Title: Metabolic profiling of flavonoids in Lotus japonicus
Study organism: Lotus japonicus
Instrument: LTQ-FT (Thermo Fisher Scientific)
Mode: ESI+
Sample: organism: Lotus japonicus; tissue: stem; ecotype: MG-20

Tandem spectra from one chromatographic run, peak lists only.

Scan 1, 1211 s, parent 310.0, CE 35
281.9:100 246.0:79 267.9:61 244.0:28 203.9:26 245.0:20 246.9:17 281.0:15 282.8:13 176.9:12 201.9:12 209.0:9 130.9:9 207.9:7 268.9:7 266.9:7 210.0:7 174.9:7

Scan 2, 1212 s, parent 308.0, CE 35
279.9:100 243.9:86 265.8:57 201.8:31 245.0:30 174.9:14 209.0:11 280.9:10 281.1:9 208.0:7 266.8:6 202.9:5 179.9:5 288.9:4 177.0:4 238.0:4 215.9:4 260.1:3

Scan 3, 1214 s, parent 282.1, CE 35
184.9:100 232.5:60 270.5:52 244.2:48 245.9:44 240.6:34 233.4:32 265.2:31 242.0:31 264.8:30 183.8:29 233.1:29 239.2:28 201.0:26 263.0:25 241.0:23 232.3:23 260.2:22

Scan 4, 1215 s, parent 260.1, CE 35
97.9:100 242.0:39 99.0:6 243.0:6

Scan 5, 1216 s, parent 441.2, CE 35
324.8:100 424.1:17 423.7:16 262.1:11 261.8:10 361.1:10 162.9:7 423.2:6 270.9:5 145.0:5 288.8:5 325.8:5

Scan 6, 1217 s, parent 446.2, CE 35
419.1:100 420.1:17 347.0:10 374.1:10

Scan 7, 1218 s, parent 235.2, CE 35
85.9:100 86.9:5

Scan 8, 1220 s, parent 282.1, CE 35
242.0:100 270.8:74 185.0:73 230.5:47 232.6:47 240.0:46 265.0:40 231.5:37 233.0:36 270.3:35 215.7:30 263.9:29 240.9:28 260.8:26 200.5:25 264.6:23 262.8:23 143.1:23

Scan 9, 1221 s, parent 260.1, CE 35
97.9:100 242.0:34 99.0:6 243.0:4

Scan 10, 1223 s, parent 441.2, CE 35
324.8:100 423.9:18 262.0:13 162.9:8 288.8:5 144.9:4 361.1:3

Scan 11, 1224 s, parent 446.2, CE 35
419.1:100 420.1:17 347.0:12 374.1:11

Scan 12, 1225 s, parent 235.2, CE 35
85.9:100 87.0:5

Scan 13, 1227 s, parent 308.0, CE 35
244.0:100 279.9:93 265.9:58 201.9:31 245.0:27 280.9:11 174.8:11 209.0:10 207.9:9 267.0:9 245.9:6 180.0:5 223.0:4 202.9:4 289.1:3

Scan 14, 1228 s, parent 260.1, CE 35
97.9:100 242.0:31 98.9:5 243.0:4

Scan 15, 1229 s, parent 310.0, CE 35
281.8:100 246.0:71 267.8:64 244.0:33 203.8:27 245.0:23 246.9:20 201.9:14 176.9:14 282.9:13 280.9:12 266.9:10 209.0:9 268.8:8 208.0:8 210.0:7 174.8:5 239.8:5

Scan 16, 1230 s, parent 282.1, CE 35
261.0:100 239.8:86 261.3:51 200.5:41 185.0:37 231.5:37 232.4:37 260.2:31 263.1:30 221.9:28 200.0:26 241.7:26 242.0:25 233.0:25 231.0:24 241.0:24 249.1:23 241.5:22

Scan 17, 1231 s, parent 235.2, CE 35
86.0:100 87.0:6

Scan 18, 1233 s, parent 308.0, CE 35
243.9:100 279.9:99 265.9:70 201.9:35 245.0:29 209.0:14 208.0:14 174.9:12 281.0:9 266.8:7 179.9:6 246.0:4 237.8:4 281.9:3 216.0:3 289.0:3

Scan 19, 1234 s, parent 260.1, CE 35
97.9:100 242.0:36 98.9:5 243.0:5

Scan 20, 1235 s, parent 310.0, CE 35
281.9:100 246.0:54 267.9:54 244.0:28 203.9:18 245.0:17 281.0:15 246.9:12 282.9:12 201.9:10 176.9:7 268.8:7 209.9:7 211.0:7 266.9:6 208.9:6 174.9:4 202.9:4

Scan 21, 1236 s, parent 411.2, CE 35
394.0:100 294.9:68 377.1:15 376.9:13 395.0:13 232.0:11 258.8:11 279.1:11 259.1:10 295.8:7 276.8:7 261.9:5 280.1:5 393.2:5 297.9:5 366.0:5 341.8:4 217.0:4

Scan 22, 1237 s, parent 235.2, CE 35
85.9:100 86.9:6

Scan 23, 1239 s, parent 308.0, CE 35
280.0:100 243.9:98 265.8:68 201.9:36 245.0:26 175.0:14 209.0:13 280.9:12 266.9:10 208.0:7 179.9:6 237.9:6 208.2:5 246.0:5 222.9:4 288.9:4 215.9:4 289.1:4

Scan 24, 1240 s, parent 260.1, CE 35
97.9:100 242.1:35 98.9:5 243.0:5

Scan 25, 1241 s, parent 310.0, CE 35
282.0:100 245.9:54 267.8:51 243.9:34 203.9:22 281.0:17 244.9:16 246.9:14 201.9:12 283.0:12 177.0:10 209.0:9 266.8:9 268.8:6 210.0:5 208.0:5 174.9:4 202.9:4

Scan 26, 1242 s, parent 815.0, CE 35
439.9:100 437.9:86 442.0:21 343.9:18 345.9:16 242.0:13 438.9:13 440.9:11 534.0:10 533.8:10 531.8:9 457.3:7 619.0:7 536.0:6 616.9:6 617.1:6 804.3:6 455.5:6

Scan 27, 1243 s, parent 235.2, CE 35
85.9:100 86.9:5

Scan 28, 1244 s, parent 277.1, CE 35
97.9:100 260.0:78 256.4:31 261.1:7 237.0:3 98.9:3

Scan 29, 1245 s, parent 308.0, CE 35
280.0:100 243.9:83 265.9:61 201.9:39 245.0:25 208.9:15 280.9:15 174.9:10 208.0:9 266.9:8 203.0:5 180.0:5 202.8:5 288.9:4 237.9:4 281.8:3 245.8:3

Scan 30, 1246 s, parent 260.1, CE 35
97.9:100 242.0:32 99.0:5 243.0:5
